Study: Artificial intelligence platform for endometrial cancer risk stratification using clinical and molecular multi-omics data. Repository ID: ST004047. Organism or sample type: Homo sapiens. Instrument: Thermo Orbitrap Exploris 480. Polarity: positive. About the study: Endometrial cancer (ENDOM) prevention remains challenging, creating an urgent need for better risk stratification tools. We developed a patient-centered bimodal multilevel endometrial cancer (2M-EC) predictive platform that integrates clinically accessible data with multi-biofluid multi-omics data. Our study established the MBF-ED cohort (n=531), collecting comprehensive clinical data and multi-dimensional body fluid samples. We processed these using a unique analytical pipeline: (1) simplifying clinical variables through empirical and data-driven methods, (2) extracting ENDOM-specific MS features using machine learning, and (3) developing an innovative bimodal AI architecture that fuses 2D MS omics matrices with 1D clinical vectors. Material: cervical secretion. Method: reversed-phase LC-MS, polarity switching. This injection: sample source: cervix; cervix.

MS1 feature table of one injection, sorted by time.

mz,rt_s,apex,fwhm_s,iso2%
195.123,525,1.9e6,3,-
193.159,525,1.9e6,5,-
79.054,525,1.8e6,3,-
100.076,525,1.7e6,4,-
262.253,525,1.7e6,3,-
509.699,525,1.6e6,3,-
105.070,525,1.4e6,3,-
93.070,525,1.2e6,3,-
699.564,525,9.0e5,13,-
98.097,525,8.2e5,11,-
510.355,526,4.2e6,4,-
87.288,526,7.8e5,12,-
706.538,527,1.7e6,16,-
480.366,528,1.5e6,3,-
132.145,528,7.9e5,13,-
570.457,528,6.5e5,9,-
242.248,528,3.2e6,3,-
589.428,529,1.3e6,7,-
316.230,529,1.2e6,11,-
460.279,529,1.3e6,3,-
454.390,530,1.2e6,3,-
633.455,530,1.0e6,7,-
132.144,530,8.1e5,8,-
781.554,531,2.6e6,19,-
254.248,531,1.5e6,4,-
545.402,531,1.5e6,3,-
644.495,531,1.0e6,4,-
600.468,532,9.9e5,7,-
103.087,532,8.9e5,17,-
86.953,532,5.7e5,4,-
268.264,532,3.2e6,3,-
546.282,532,2.6e6,4,-
409.379,532,1.9e6,3,-
753.850,532,1.7e6,3,-
556.442,532,1.2e6,5,-
143.154,532,9.3e5,18,-
585.476,533,3.4e6,3,-
421.379,533,3.2e6,3,-
739.175,533,2.2e6,3,-
603.293,533,1.7e6,5,-
501.376,533,1.5e6,7,-
512.416,533,1.3e6,5,-
676.454,533,1.1e6,6,-
283.175,533,9.3e5,3,-
724.494,534,2.2e6,3,-
649.418,534,1.6e6,3,-
468.389,534,1.1e6,5,-
1056.219,534,7.2e5,3,-
761.579,535,4.3e6,27,-
242.248,535,4.0e6,3,-
709.823,535,3.2e6,3,-
796.351,535,1.0e6,5,-
695.147,535,3.8e6,3,-
818.620,535,2.2e6,3,-
319.284,535,1.4e6,4,-
363.310,535,1.4e6,3,-
424.363,535,8.7e5,3,-
511.458,536,2.7e6,3,-
76.039,536,2.6e6,71,-
457.350,536,1.6e6,3,-
1011.688,536,1.1e6,5,-
688.455,536,7.8e5,3,-
680.472,537,4.2e6,3,-
452.394,537,4.0e6,4,-
579.426,537,3.4e6,4,-
239.149,537,1.0e6,4,-
144.175,537,8.8e5,15,-
118.128,537,7.9e5,12,-
774.593,537,2.3e6,4,-
300.290,537,1.1e6,3,-
337.274,537,1.1e6,3,-
989.678,537,1.1e6,3,-
240.269,538,3.9e6,3,-
557.413,538,3.8e6,3,-
355.070,538,3.0e6,3,-
683.568,538,2.4e6,7,-
84.398,538,2.3e6,19,-
638.402,538,2.2e6,3,-
967.664,538,2.0e6,3,-
283.274,538,2.0e6,3,-
816.622,538,1.7e6,21,-
383.315,538,1.4e6,13,-
572.488,538,1.1e6,16,-
84.509,538,7.0e5,12,-
371.101,539,2.9e6,3,-
344.316,539,2.0e6,3,-
535.400,539,3.1e6,3,-
945.653,539,2.9e6,3,-
730.568,539,2.3e6,3,-
546.353,540,3.6e6,3,-
506.360,540,1.6e6,4,-
408.368,540,1.2e6,3,-
413.324,540,9.0e5,3,-
923.639,541,4.2e6,3,-
1047.735,541,3.1e6,3,-
513.387,541,2.9e6,2,-
354.337,541,2.4e6,4,-
336.326,541,2.3e6,3,-
145.133,541,1.3e6,71,-
1008.740,541,1.1e6,4,-
